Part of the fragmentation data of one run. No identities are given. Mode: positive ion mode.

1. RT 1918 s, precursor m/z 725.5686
Peak m/z:
667.4886; 666.4824; 544.4941; 543.4931; 542.4913; 524.2785; 520.4989; 519.3253; 518.3171; 437.1980; 339.2822; 184.0732; 146.9802; 121.1053
RelativeIntensity:
26; 100; 21; 48; 92; 12; 13; 13; 23; 11; 9; 28; 13; 12

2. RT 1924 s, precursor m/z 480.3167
Peak m/z:
341.2956; 340.2917; 339.2897; 308.2966; 265.2527; 247.2437; 163.1498; 149.1329; 135.1177; 125.1301; 109.1007; 107.0858; 97.1020; 95.0847
RelativeIntensity:
7; 38; 100; 11; 11; 6; 7; 8; 17; 6; 16; 6; 11; 7

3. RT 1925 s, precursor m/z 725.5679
Peak m/z:
725.5604; 668.4879; 667.4832; 666.4842; 543.4916; 542.4926; 519.3355; 518.3193; 460.2460; 459.2473; 339.2854; 185.0736; 184.0730; 146.9832
RelativeIntensity:
57; 13; 53; 100; 20; 48; 23; 22; 10; 15; 14; 16; 38; 37

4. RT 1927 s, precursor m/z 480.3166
Peak m/z:
341.3010; 340.2903; 339.2894; 308.2950; 265.2530; 247.2378; 167.1412; 163.1454; 149.1322; 139.1087; 135.1175; 121.1019; 109.1004; 97.1001
RelativeIntensity:
6; 45; 100; 10; 6; 7; 6; 8; 16; 7; 14; 16; 11; 12

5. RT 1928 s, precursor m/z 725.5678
Peak m/z:
725.5579; 668.4968; 667.4867; 666.4834; 543.4936; 542.4905; 518.3210; 459.2484; 437.1994; 279.2720; 252.7175; 184.0723; 146.9826; 104.1077
RelativeIntensity:
50; 15; 52; 93; 24; 100; 24; 11; 12; 9; 10; 51; 47; 23

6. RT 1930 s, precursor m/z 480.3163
Peak m/z:
341.2925; 340.2930; 339.2883; 314.2688; 308.2968; 265.2500; 247.2364; 149.1306; 139.1135; 135.1161; 121.1003; 111.1173; 109.1003; 95.0847
RelativeIntensity:
12; 20; 100; 7; 10; 8; 11; 9; 6; 12; 12; 9; 8; 11

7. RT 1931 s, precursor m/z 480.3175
Peak m/z:
341.2953; 340.2929; 339.2882; 308.2939; 265.2542; 247.2456; 135.1171; 127.1108; 124.1191; 123.1185; 121.1023; 109.1005; 97.0602; 95.0855
RelativeIntensity:
6; 29; 100; 14; 14; 9; 9; 5; 6; 10; 18; 12; 5; 8

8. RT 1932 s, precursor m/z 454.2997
Peak m/z:
314.2747; 313.2733; 298.3161; 284.2879; 275.2563; 239.0884; 225.0222; 165.1658; 155.0128; 142.0253; 123.1243; 119.0487; 98.9843; 97.1043
RelativeIntensity:
20; 100; 6; 7; 6; 7; 6; 8; 6; 11; 7; 9; 8; 8

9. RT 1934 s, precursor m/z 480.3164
Peak m/z:
341.2864; 340.2919; 339.2879; 265.2508; 247.2428; 165.1633; 151.1471; 149.1331; 135.1166; 121.0996; 111.1165; 107.0870; 97.1036; 95.0853
RelativeIntensity:
7; 28; 100; 19; 9; 9; 6; 9; 22; 19; 11; 12; 7; 8

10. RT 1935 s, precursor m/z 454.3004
Peak m/z:
364.2057; 338.1524; 314.2829; 313.2738; 283.2765; 282.2765; 257.2509; 239.2347; 203.9905; 198.0529; 187.0314; 173.0251; 123.1155; 98.9831
RelativeIntensity:
5; 6; 8; 100; 7; 27; 7; 12; 6; 10; 7; 5; 5; 7

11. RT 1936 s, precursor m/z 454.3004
Peak m/z:
314.2745; 313.2731; 282.2787; 239.2342; 216.0617; 161.0974; 158.9621; 155.0065; 149.0597; 143.0341; 124.0172; 123.1177; 98.9863; 95.0833
RelativeIntensity:
43; 100; 15; 11; 11; 7; 8; 8; 8; 7; 14; 8; 7; 11

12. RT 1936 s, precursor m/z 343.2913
Peak m/z:
341.3946; 267.1824; 265.2701; 264.2669; 262.9003; 256.2649; 240.2352; 229.2650; 185.1168; 184.0733; 155.1352; 149.1297; 116.1040; 86.0959
RelativeIntensity:
9; 9; 12; 70; 10; 11; 22; 10; 8; 100; 8; 8; 9; 8

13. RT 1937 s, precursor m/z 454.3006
Peak m/z:
393.2495; 315.2781; 314.2762; 313.2737; 287.0063; 282.2761; 239.2350; 155.0109; 151.1496; 119.0813; 111.1243; 100.0832; 98.9854; 92.0182
RelativeIntensity:
6; 7; 17; 100; 6; 18; 7; 14; 8; 11; 7; 7; 10; 6

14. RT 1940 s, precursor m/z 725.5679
Peak m/z:
668.4858; 667.4814; 666.4838; 543.4933; 542.4925; 520.5049; 519.3266; 518.3231; 459.2472; 339.2839; 308.1848; 185.0724; 184.0723; 146.9807
RelativeIntensity:
14; 40; 100; 32; 49; 16; 13; 54; 30; 17; 11; 11; 45; 18

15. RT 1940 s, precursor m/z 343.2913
Peak m/z:
303.1760; 265.2721; 265.2230; 264.2677; 240.2297; 236.2349; 184.0742; 184.0094; 182.1908; 135.1194; 125.0037; 123.1177; 109.1027; 105.0358
RelativeIntensity:
8; 23; 7; 75; 9; 8; 100; 9; 8; 8; 8; 9; 7; 7

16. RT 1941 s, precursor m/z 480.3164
Peak m/z:
340.2927; 339.2892; 308.2921; 266.2564; 265.2540; 247.2404; 241.0295; 167.1469; 149.1335; 135.1180; 123.1146; 121.1019; 109.1001; 97.1011
RelativeIntensity:
27; 100; 10; 8; 12; 7; 8; 6; 11; 11; 6; 7; 9; 7

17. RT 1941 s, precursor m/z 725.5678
Peak m/z:
668.4835; 667.4876; 666.4845; 543.4946; 542.4890; 524.2766; 519.3158; 518.3225; 459.2419; 339.2927; 185.0793; 184.0730; 146.9804; 104.1084
RelativeIntensity:
10; 40; 100; 32; 55; 13; 13; 40; 26; 10; 15; 37; 26; 12

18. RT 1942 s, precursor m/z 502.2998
Peak m/z:
460.2603; 459.2466; 443.2758; 361.2708; 340.2907; 339.2883; 264.2648; 186.0729; 185.0807; 182.0137; 164.0077; 120.9653; 104.1053; 97.1023
RelativeIntensity:
9; 21; 9; 9; 30; 100; 11; 13; 10; 11; 55; 41; 10; 15

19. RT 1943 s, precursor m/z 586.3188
Peak m/z:
519.3245; 518.3227; 460.2491; 459.2467; 451.2307; 437.2001; 358.2730; 314.2742; 313.2785; 251.0545; 146.9794; 133.0865; 105.1088; 104.1071
RelativeIntensity:
16; 42; 38; 100; 4; 13; 5; 5; 6; 4; 13; 5; 4; 71

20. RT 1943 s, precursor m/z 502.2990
Peak m/z:
459.2454; 437.1931; 341.3022; 340.2881; 339.2900; 247.2426; 195.0020; 186.0729; 184.0737; 164.0074; 139.1165; 121.1004; 120.9655; 105.1132
RelativeIntensity:
37; 20; 13; 22; 100; 11; 11; 15; 17; 53; 15; 21; 65; 13

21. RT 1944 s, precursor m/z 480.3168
Peak m/z:
341.2951; 340.2946; 339.2903; 308.2943; 266.2553; 265.2527; 173.0188; 139.1124; 135.1171; 125.1311; 121.1009; 111.1163; 109.1005; 95.0843
RelativeIntensity:
7; 29; 100; 5; 5; 13; 5; 5; 10; 5; 16; 6; 10; 8

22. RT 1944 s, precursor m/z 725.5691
Peak m/z:
669.5291; 668.4882; 667.4969; 666.4838; 544.4886; 543.4907; 542.4919; 519.3239; 518.3211; 460.2494; 339.2892; 184.0749; 146.9824; 104.1047
RelativeIntensity:
7; 17; 25; 100; 8; 27; 48; 10; 34; 14; 9; 19; 14; 8

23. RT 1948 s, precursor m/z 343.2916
Peak m/z:
327.0757; 323.1253; 284.2577; 265.2747; 264.2671; 257.2604; 256.2622; 240.2312; 213.0767; 184.0725; 184.0471; 173.0868; 168.1682; 124.9977
RelativeIntensity:
7; 10; 7; 13; 50; 9; 8; 11; 7; 100; 8; 6; 7; 9

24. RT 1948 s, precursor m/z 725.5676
Peak m/z:
725.5639; 667.4839; 666.4815; 544.4998; 543.4919; 542.4882; 524.2756; 519.3260; 518.3230; 339.2914; 253.1980; 186.0791; 184.0731; 146.9802
RelativeIntensity:
59; 63; 100; 10; 35; 66; 15; 12; 28; 16; 9; 11; 47; 18

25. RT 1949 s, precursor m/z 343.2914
Peak m/z:
320.2013; 302.0554; 300.0959; 266.2731; 265.2754; 264.2663; 256.2668; 223.0788; 191.1046; 184.0737; 137.1351; 124.9987; 111.0802; 105.0317
RelativeIntensity:
7; 9; 7; 7; 16; 50; 12; 7; 6; 100; 7; 12; 7; 6

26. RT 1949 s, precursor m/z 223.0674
Peak m/z:
210.0098; 209.0096; 207.0318; 196.9713; 192.0052; 191.0606; 191.0013; 178.9633; 172.0290; 169.0367; 164.9889; 151.0219; 114.9436; 97.9416
RelativeIntensity:
56; 100; 35; 33; 18; 15; 61; 13; 15; 14; 13; 51; 15; 13

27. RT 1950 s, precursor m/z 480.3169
Peak m/z:
340.2913; 339.2891; 308.2946; 265.2525; 247.2410; 163.1507; 149.1327; 135.1148; 123.1144; 121.1003; 111.1155; 109.1007; 97.1027; 95.0844
RelativeIntensity:
26; 100; 9; 8; 5; 8; 5; 12; 6; 8; 5; 11; 6; 10

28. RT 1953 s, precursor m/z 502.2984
Peak m/z:
460.2545; 459.2532; 437.1951; 361.2650; 340.2915; 339.2892; 247.2385; 182.0232; 164.0073; 149.1361; 136.1219; 135.1168; 120.9664; 111.1180
RelativeIntensity:
18; 36; 16; 19; 54; 100; 9; 11; 67; 10; 10; 9; 52; 9

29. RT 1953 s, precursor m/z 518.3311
Peak m/z:
460.2483; 459.2439; 385.1813; 314.2778; 313.2710; 239.0883; 184.0735; 177.0007; 146.9825; 136.9606; 106.1123; 105.1112; 104.1076; 103.9221
RelativeIntensity:
9; 22; 4; 4; 6; 4; 100; 4; 7; 4; 4; 6; 27; 4

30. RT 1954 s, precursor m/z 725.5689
Peak m/z:
669.4894; 668.4901; 667.4872; 666.4818; 587.5272; 543.4910; 542.4911; 524.2657; 339.2785; 191.1788; 186.0816; 184.0733; 146.9814; 104.1056
RelativeIntensity:
9; 8; 44; 100; 8; 12; 48; 22; 15; 7; 9; 8; 19; 10

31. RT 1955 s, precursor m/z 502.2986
Peak m/z:
460.2509; 459.2493; 445.2663; 435.1758; 361.2724; 340.2901; 339.2897; 264.2662; 247.2394; 195.0013; 164.0084; 158.9666; 120.9661; 95.0852
RelativeIntensity:
9; 28; 7; 6; 8; 9; 100; 7; 10; 11; 43; 6; 44; 7

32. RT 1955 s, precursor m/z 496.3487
Peak m/z:
493.2629; 479.3285; 373.7758; 311.2814; 238.2559; 184.0733; 163.0152; 158.9622; 143.0150; 109.1068; 105.1110; 105.0378; 104.1073; 103.9627
RelativeIntensity:
8; 7; 5; 6; 5; 100; 6; 10; 6; 5; 6; 6; 38; 5

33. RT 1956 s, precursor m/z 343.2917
Peak m/z:
340.3958; 297.3058; 276.8682; 265.2704; 264.2679; 257.2667; 240.2296; 185.0748; 184.0732; 167.0845; 130.0875; 124.9997; 109.1006; 98.9803
RelativeIntensity:
14; 10; 8; 31; 61; 8; 13; 13; 100; 8; 9; 11; 10; 8

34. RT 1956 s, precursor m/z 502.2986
Peak m/z:
460.2542; 459.2462; 361.2668; 340.2888; 339.2879; 264.2649; 195.0036; 164.0077; 149.1333; 145.9965; 122.1072; 120.9656; 109.1027; 97.1043
RelativeIntensity:
9; 27; 8; 12; 100; 7; 9; 48; 8; 13; 7; 62; 7; 8

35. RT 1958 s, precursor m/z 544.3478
Peak m/z:
544.3411; 487.2625; 486.2659; 485.2594; 340.2955; 339.2910; 266.2599; 158.9619; 146.9815; 139.1165; 135.1170; 135.0038; 105.1111; 104.1055
RelativeIntensity:
9; 7; 13; 27; 18; 32; 8; 6; 100; 7; 10; 14; 6; 11

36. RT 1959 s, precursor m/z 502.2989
Peak m/z:
460.2519; 459.2460; 361.2677; 341.2990; 340.2911; 339.2882; 265.2477; 195.0008; 164.0078; 158.9635; 149.1324; 135.1132; 120.9653; 109.0985
RelativeIntensity:
22; 54; 15; 11; 31; 100; 18; 31; 69; 11; 9; 10; 71; 12

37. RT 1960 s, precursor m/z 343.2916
Peak m/z:
296.2968; 265.2751; 264.2675; 240.2269; 185.0757; 184.0726; 163.0716; 129.1052; 124.9973; 118.0788; 106.0836; 105.0684; 105.0296; 104.1148
RelativeIntensity:
11; 16; 100; 7; 8; 91; 12; 7; 7; 7; 7; 8; 8; 6

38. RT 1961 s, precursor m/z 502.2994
Peak m/z:
461.2469; 460.2507; 459.2461; 437.1908; 361.2749; 340.2916; 339.2887; 265.2498; 247.2429; 195.0028; 164.0088; 145.9981; 120.9658; 111.1158
RelativeIntensity:
4; 9; 32; 5; 10; 19; 100; 9; 4; 11; 45; 6; 53; 6

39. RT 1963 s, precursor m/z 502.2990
Peak m/z:
460.2484; 459.2462; 437.2033; 379.2805; 361.2715; 340.2894; 339.2891; 264.2693; 195.0011; 164.0083; 149.1310; 145.9958; 135.1158; 120.9661
RelativeIntensity:
9; 34; 6; 6; 9; 31; 100; 7; 20; 47; 6; 8; 6; 63

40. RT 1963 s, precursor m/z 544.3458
Peak m/z:
487.2614; 486.2718; 485.2628; 341.3000; 340.2885; 339.2880; 312.0605; 184.0732; 164.9933; 158.9674; 157.1574; 146.9810; 111.1116; 104.1050
RelativeIntensity:
9; 23; 57; 8; 30; 73; 7; 12; 14; 7; 7; 100; 7; 26

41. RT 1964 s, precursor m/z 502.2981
Peak m/z:
460.2536; 459.2487; 437.1871; 361.2718; 340.2935; 339.2899; 264.2655; 195.0005; 164.0083; 149.1328; 145.9998; 135.1168; 120.9660; 109.0995
RelativeIntensity:
9; 48; 7; 13; 31; 100; 9; 13; 56; 7; 12; 10; 95; 7

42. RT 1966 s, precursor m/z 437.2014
Peak m/z:
380.3867; 365.2649; 304.1215; 303.1208; 284.2904; 267.2828; 266.2820; 244.2674; 240.2702; 226.2576; 209.0905; 141.0933; 115.0744; 98.9834
RelativeIntensity:
33; 26; 23; 100; 35; 33; 51; 18; 19; 25; 21; 20; 29; 19

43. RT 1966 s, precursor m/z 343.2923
Peak m/z:
341.3992; 340.3879; 327.0863; 266.2796; 265.2733; 264.2682; 256.2635; 256.0246; 240.2332; 209.1135; 184.0731; 166.0274; 125.0003; 104.9685
RelativeIntensity:
6; 6; 5; 6; 15; 59; 11; 6; 15; 5; 100; 9; 5; 6

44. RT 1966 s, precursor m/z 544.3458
Peak m/z:
487.2612; 486.2674; 485.2634; 432.1948; 361.2673; 340.2932; 339.2896; 331.1910; 271.9774; 184.0705; 146.9806; 111.1137; 107.0860; 104.1069
RelativeIntensity:
7; 13; 43; 5; 9; 10; 46; 4; 4; 10; 100; 5; 4; 25

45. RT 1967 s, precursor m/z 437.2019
Peak m/z:
380.3850; 321.1424; 303.1170; 289.1117; 285.3010; 284.2905; 267.2822; 266.2839; 260.0929; 212.2300; 203.0412; 184.0750; 179.8288; 115.0753
RelativeIntensity:
17; 14; 100; 11; 11; 26; 19; 55; 11; 11; 12; 18; 11; 19

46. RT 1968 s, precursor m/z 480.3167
Peak m/z:
340.2908; 339.2884; 309.2970; 308.2943; 265.2509; 247.2410; 184.0735; 179.1758; 149.1307; 135.1145; 121.1023; 111.1186; 109.1006; 104.1079
RelativeIntensity:
18; 100; 5; 12; 11; 7; 7; 6; 6; 9; 9; 7; 9; 12

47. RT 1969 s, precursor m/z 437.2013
Peak m/z:
437.1953; 380.3807; 303.1201; 284.2895; 267.2860; 266.2811; 259.0941; 229.0805; 226.2506; 193.0775; 155.0103; 146.9854; 115.0806; 98.9803
RelativeIntensity:
100; 6; 44; 10; 5; 24; 6; 5; 6; 4; 7; 6; 6; 5

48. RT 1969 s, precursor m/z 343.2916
Peak m/z:
341.3663; 270.9784; 265.2710; 264.2671; 256.2665; 245.9336; 236.2440; 187.0668; 184.0720; 157.0876; 124.9965; 121.0987; 107.0853; 104.1067
RelativeIntensity:
9; 6; 17; 54; 9; 6; 7; 7; 100; 7; 8; 8; 6; 6

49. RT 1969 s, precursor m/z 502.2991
Peak m/z:
460.2552; 459.2483; 445.2668; 441.2371; 437.1941; 341.2846; 340.2926; 339.2881; 264.2669; 195.0014; 164.0101; 120.9665; 104.1077; 95.0852
RelativeIntensity:
18; 62; 50; 23; 29; 14; 35; 100; 21; 20; 27; 58; 16; 15

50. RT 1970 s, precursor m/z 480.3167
Peak m/z:
340.2921; 339.2894; 308.2944; 265.2468; 205.1949; 184.0723; 173.0188; 149.1300; 135.1157; 125.0007; 121.1009; 109.0979; 105.1106; 104.1071
RelativeIntensity:
27; 100; 16; 8; 7; 32; 9; 12; 6; 11; 11; 7; 7; 47

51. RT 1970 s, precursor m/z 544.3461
Peak m/z:
526.3243; 486.2658; 485.2624; 362.2689; 340.2943; 339.2886; 265.2495; 240.1163; 147.9854; 146.9815; 146.8301; 105.1092; 104.1064; 95.0911
RelativeIntensity:
4; 16; 71; 4; 12; 57; 9; 5; 8; 100; 5; 4; 23; 4

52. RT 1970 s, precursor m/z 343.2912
Peak m/z:
341.2700; 307.2085; 265.2735; 264.2667; 256.2570; 241.2405; 185.0773; 184.0729; 174.1819; 123.1155; 121.0988; 107.0915; 105.0333; 95.0853
RelativeIntensity:
14; 9; 21; 58; 8; 9; 9; 100; 9; 8; 10; 10; 8; 8

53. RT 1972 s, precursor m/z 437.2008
Peak m/z:
437.1952; 435.3067; 321.1407; 303.1201; 284.2947; 267.2860; 266.2860; 241.2146; 226.2567; 221.0552; 185.0088; 165.1104; 165.0172; 123.0781
RelativeIntensity:
100; 9; 16; 40; 15; 20; 78; 10; 9; 7; 8; 8; 8; 7

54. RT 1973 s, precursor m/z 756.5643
Peak m/z:
756.5587; 725.5519; 698.4683; 697.4807; 573.4921; 552.5321; 545.5536; 437.1855; 362.2788; 361.2766; 238.2624; 184.0727; 165.0964; 146.9825
RelativeIntensity:
10; 6; 7; 8; 8; 6; 5; 6; 12; 6; 5; 100; 6; 27

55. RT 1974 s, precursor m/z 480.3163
Peak m/z:
421.2040; 341.2925; 340.2910; 339.2892; 308.2940; 265.2528; 186.0756; 184.0733; 155.0112; 135.1158; 124.9992; 111.1171; 105.1084; 104.1068
RelativeIntensity:
6; 8; 26; 100; 15; 11; 6; 38; 7; 8; 17; 11; 8; 89

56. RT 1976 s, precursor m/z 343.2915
Peak m/z:
265.2723; 264.3108; 264.2672; 256.2696; 240.2283; 230.0784; 186.0790; 185.0751; 184.0732; 183.8611; 177.1621; 166.0607; 131.0826; 124.9988
RelativeIntensity:
31; 6; 50; 6; 6; 6; 6; 14; 100; 8; 7; 6; 6; 7

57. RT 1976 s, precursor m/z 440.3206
Peak m/z:
380.3881; 364.2624; 285.3023; 284.2914; 267.2881; 266.2834; 244.2637; 241.2139; 234.9928; 226.2541; 158.9947; 142.0245; 124.0172; 98.9858
RelativeIntensity:
18; 11; 12; 20; 29; 100; 15; 23; 10; 14; 10; 20; 14; 17

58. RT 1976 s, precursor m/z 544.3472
Peak m/z:
542.5018; 487.2639; 486.2682; 485.2622; 479.1952; 441.2332; 348.9937; 340.2931; 339.2874; 339.2464; 163.1478; 146.9825; 104.1062; 68.0941
RelativeIntensity:
8; 12; 32; 100; 8; 12; 8; 15; 26; 10; 9; 46; 49; 8

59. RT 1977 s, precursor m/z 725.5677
Peak m/z:
668.4841; 667.4884; 666.4796; 544.4903; 543.4955; 542.4919; 524.2794; 339.2824; 337.2717; 226.9478; 185.0753; 184.0739; 158.9671; 146.9828
RelativeIntensity:
19; 38; 100; 7; 18; 70; 9; 15; 8; 12; 11; 34; 8; 17

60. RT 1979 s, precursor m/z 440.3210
Peak m/z:
438.1936; 380.3859; 364.2565; 297.2819; 285.3021; 284.2982; 267.2857; 266.2852; 241.2163; 238.2499; 226.2516; 173.0172; 155.0102; 98.9833
RelativeIntensity:
10; 9; 8; 8; 10; 30; 45; 100; 10; 8; 27; 13; 18; 20

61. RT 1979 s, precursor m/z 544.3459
Peak m/z:
501.2119; 487.2648; 486.2657; 485.3339; 485.2633; 362.2808; 339.2901; 226.9529; 222.0882; 206.0144; 196.0420; 184.0759; 146.9817; 104.1069
RelativeIntensity:
7; 17; 22; 7; 100; 6; 19; 6; 6; 6; 6; 6; 24; 72

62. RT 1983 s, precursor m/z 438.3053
Peak m/z:
364.2601; 285.2988; 284.2927; 268.2882; 267.2866; 266.2838; 244.2615; 241.2136; 240.2796; 226.2540; 155.0105; 115.0759; 111.1180; 98.9831
RelativeIntensity:
6; 6; 31; 6; 20; 100; 6; 9; 4; 6; 13; 4; 4; 9

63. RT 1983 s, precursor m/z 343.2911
Peak m/z:
341.3985; 340.4047; 265.2675; 265.2167; 264.2665; 240.2324; 217.1152; 203.0376; 185.0750; 184.0730; 181.0495; 124.9972; 117.0399
RelativeIntensity:
5; 7; 11; 8; 43; 9; 7; 8; 6; 100; 12; 8; 7

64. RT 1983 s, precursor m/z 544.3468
Peak m/z:
486.2696; 485.2641; 479.8964; 361.2754; 340.2940; 339.2859; 266.1987; 217.1152; 184.0708; 167.9750; 164.9968; 146.9817; 104.1065; 103.8520
RelativeIntensity:
25; 100; 5; 7; 9; 14; 6; 5; 9; 5; 5; 40; 88; 5

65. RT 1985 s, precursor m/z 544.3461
Peak m/z:
487.2715; 486.2657; 485.2648; 339.2872; 331.1913; 321.2877; 265.2594; 184.0755; 181.0201; 146.9829; 144.1062; 105.1114; 104.1067; 70.9804
RelativeIntensity:
7; 31; 100; 14; 4; 4; 9; 5; 4; 22; 5; 12; 69; 4

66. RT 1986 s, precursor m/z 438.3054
Peak m/z:
380.3878; 364.2606; 285.2993; 284.2941; 267.2868; 266.2842; 241.2228; 226.2514; 198.0522; 155.0113; 142.0247; 124.9999; 124.0156; 98.9844
RelativeIntensity:
4; 7; 6; 23; 22; 100; 2; 3; 2; 7; 4; 3; 4; 8

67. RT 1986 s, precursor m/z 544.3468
Peak m/z:
544.3448; 487.2644; 486.2683; 485.2625; 341.3002; 340.2953; 339.2877; 332.9700; 193.0969; 164.9967; 147.9863; 146.9813; 105.1097; 104.1068
RelativeIntensity:
6; 7; 34; 100; 4; 9; 9; 5; 4; 7; 4; 40; 12; 82

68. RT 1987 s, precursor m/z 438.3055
Peak m/z:
422.4356; 364.2566; 285.2981; 284.2946; 267.2863; 266.2837; 226.2565; 155.0095; 142.0249; 124.0175; 98.9834
RelativeIntensity:
2; 4; 4; 26; 23; 100; 2; 8; 3; 2; 5

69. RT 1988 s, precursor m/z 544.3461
Peak m/z:
487.2695; 486.2636; 485.2661; 402.2379; 362.2805; 340.2964; 339.2885; 314.1924; 309.8238; 255.9704; 146.9814; 113.8718; 105.1087; 104.1065
RelativeIntensity:
6; 34; 100; 4; 4; 5; 18; 4; 4; 4; 33; 4; 5; 61

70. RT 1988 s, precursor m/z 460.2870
Peak m/z:
420.2550; 419.2516; 418.2404; 417.2382; 340.2943; 337.2683; 319.2610; 266.2860; 195.0007; 177.9972; 176.9915; 158.9770; 145.9969; 120.9682
RelativeIntensity:
11; 89; 28; 87; 8; 15; 11; 11; 15; 13; 100; 9; 12; 37

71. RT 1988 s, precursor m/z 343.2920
Peak m/z:
282.2032; 266.2730; 265.2706; 265.2035; 264.2680; 256.2680; 240.2326; 205.1990; 185.0734; 184.0732; 125.0955; 109.1019; 105.0309; 102.0317
RelativeIntensity:
7; 7; 18; 8; 100; 10; 9; 6; 10; 94; 6; 8; 10; 7

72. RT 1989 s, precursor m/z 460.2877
Peak m/z:
420.2552; 419.2549; 418.2353; 417.2364; 401.2430; 399.2227; 340.2961; 339.2804; 337.2721; 195.0025; 176.9923; 161.1327; 145.9951; 120.9669
RelativeIntensity:
23; 85; 14; 99; 12; 18; 13; 11; 23; 25; 100; 11; 17; 15

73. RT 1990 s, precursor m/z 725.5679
Peak m/z:
723.1417; 667.4821; 666.4803; 543.4936; 542.4886; 524.2708; 520.4971; 339.2834; 248.8794; 227.9594; 185.0770; 184.0715; 146.9827; 124.9955
RelativeIntensity:
6; 37; 100; 29; 50; 7; 11; 13; 7; 9; 10; 19; 15; 10

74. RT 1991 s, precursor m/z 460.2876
Peak m/z:
420.2509; 419.2522; 418.2384; 417.2365; 401.2349; 399.2232; 367.8113; 339.2858; 337.2672; 266.2828; 195.0006; 176.9922; 145.9975; 120.9646
RelativeIntensity:
8; 63; 21; 100; 19; 9; 7; 27; 33; 9; 14; 80; 36; 33

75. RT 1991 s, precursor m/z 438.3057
Peak m/z:
364.2593; 285.2947; 284.2948; 267.2870; 266.2847; 155.0101; 98.9859
RelativeIntensity:
9; 6; 23; 16; 100; 8; 3

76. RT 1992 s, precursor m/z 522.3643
Peak m/z:
522.3574; 504.3419; 463.2216; 339.2892; 258.1123; 185.0771; 184.0734; 124.9996; 105.1086; 104.1070
RelativeIntensity:
6; 5; 3; 4; 7; 11; 100; 3; 3; 42

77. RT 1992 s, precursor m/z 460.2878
Peak m/z:
420.2564; 419.2526; 418.2389; 417.2382; 401.2389; 399.2235; 339.2850; 337.2723; 196.0086; 195.0004; 177.9954; 176.9915; 145.9988; 120.9655
RelativeIntensity:
15; 52; 31; 100; 7; 12; 22; 9; 7; 12; 8; 93; 21; 27

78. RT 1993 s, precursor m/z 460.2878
Peak m/z:
420.2586; 419.2512; 418.2377; 417.2361; 401.2377; 339.2844; 338.2726; 337.2689; 211.9464; 195.0018; 176.9920; 145.9976; 120.9646; 97.0240
RelativeIntensity:
9; 60; 19; 100; 11; 14; 8; 18; 6; 23; 100; 13; 29; 7

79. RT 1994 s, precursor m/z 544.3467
Peak m/z:
544.3513; 486.2656; 485.2641; 441.2399; 365.1358; 362.2746; 340.2841; 339.2877; 177.0272; 176.9933; 146.9816; 106.0693; 105.1097; 104.1060
RelativeIntensity:
8; 26; 100; 4; 4; 5; 6; 21; 5; 6; 22; 4; 5; 72

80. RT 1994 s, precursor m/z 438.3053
Peak m/z:
420.2845; 364.2605; 285.2962; 284.2948; 268.2906; 267.2875; 266.2843; 155.0101; 142.0279; 98.9830
RelativeIntensity:
2; 4; 6; 26; 3; 19; 100; 11; 2; 3

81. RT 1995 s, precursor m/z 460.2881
Peak m/z:
420.2587; 419.2554; 418.2401; 417.2356; 417.0536; 402.2521; 399.2277; 337.2686; 319.2517; 220.0308; 195.0023; 176.9919; 145.9962; 120.9658
RelativeIntensity:
6; 41; 8; 76; 6; 6; 7; 13; 6; 8; 20; 100; 19; 31

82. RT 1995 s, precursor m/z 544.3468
Peak m/z:
542.4950; 487.2651; 486.2650; 485.2635; 340.2932; 339.2856; 252.9545; 226.9518; 146.9800; 133.1003; 117.1044; 105.1097; 104.1065; 99.0694
RelativeIntensity:
4; 5; 49; 100; 5; 17; 4; 5; 39; 4; 4; 12; 74; 4

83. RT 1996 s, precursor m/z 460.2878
Peak m/z:
420.2528; 419.2536; 418.2371; 417.2378; 415.9580; 400.2250; 399.2293; 338.2751; 337.2720; 195.0037; 176.9928; 158.9796; 145.9962; 120.9655
RelativeIntensity:
8; 30; 15; 100; 6; 6; 13; 13; 25; 17; 93; 9; 32; 29

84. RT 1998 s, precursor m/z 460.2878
Peak m/z:
419.2477; 418.2374; 417.2359; 401.2388; 399.2233; 340.2946; 338.2733; 337.2719; 319.2685; 195.0031; 176.9919; 145.9983; 120.9650; 105.1071
RelativeIntensity:
27; 17; 75; 8; 22; 7; 8; 12; 6; 22; 100; 21; 21; 6

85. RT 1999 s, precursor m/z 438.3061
Peak m/z:
364.2587; 285.2973; 284.2948; 267.2878; 266.2843; 155.0101; 142.0249
RelativeIntensity:
4; 3; 20; 19; 100; 8; 2

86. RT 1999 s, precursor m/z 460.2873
Peak m/z:
457.3585; 419.2466; 418.2375; 417.2366; 399.2221; 339.2869; 338.2761; 337.2719; 195.0040; 177.9999; 176.9924; 158.9779; 145.9973; 120.9664
RelativeIntensity:
9; 14; 36; 91; 24; 7; 6; 14; 20; 6; 100; 7; 8; 18

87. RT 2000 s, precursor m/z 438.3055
Peak m/z:
365.2575; 364.2590; 285.2983; 284.2940; 268.2906; 267.2863; 266.2838; 155.0108; 98.9843
RelativeIntensity:
3; 8; 4; 25; 2; 20; 100; 9; 3

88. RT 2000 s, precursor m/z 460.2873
Peak m/z:
419.2562; 418.2405; 417.2357; 415.8889; 400.8753; 399.2322; 366.4094; 339.2902; 338.2741; 337.2740; 293.0395; 176.9926; 145.9969; 120.9661
RelativeIntensity:
10; 25; 88; 6; 7; 17; 6; 6; 8; 11; 6; 100; 25; 15

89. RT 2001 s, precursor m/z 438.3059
Peak m/z:
438.3038; 364.2593; 285.2985; 284.2938; 267.2866; 266.2841; 155.0108; 142.0251; 98.9837
RelativeIntensity:
2; 6; 6; 22; 20; 100; 9; 2; 2

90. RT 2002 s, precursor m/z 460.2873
Peak m/z:
418.2372; 417.2382; 399.2242; 393.2018; 366.4083; 338.2747; 337.2702; 195.0040; 177.9962; 176.9918; 147.0082; 146.0006; 120.9660; 88.0772
RelativeIntensity:
24; 91; 19; 7; 7; 11; 21; 15; 18; 100; 7; 16; 24; 7

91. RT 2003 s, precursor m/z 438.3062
Peak m/z:
365.2650; 364.2587; 285.2966; 284.2942; 267.2877; 266.2837; 155.0100; 98.9841
RelativeIntensity:
2; 5; 5; 19; 19; 100; 9; 3

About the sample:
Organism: Homo sapiens
Acquired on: maXis
Sample: material: sputum; method: maXis instrument, HPLC; clinical group: cystic fibrosis
Dataset: CF sputum HPLC CF v non-CF maxis
Tags: Cystic Fibrosis
Accession: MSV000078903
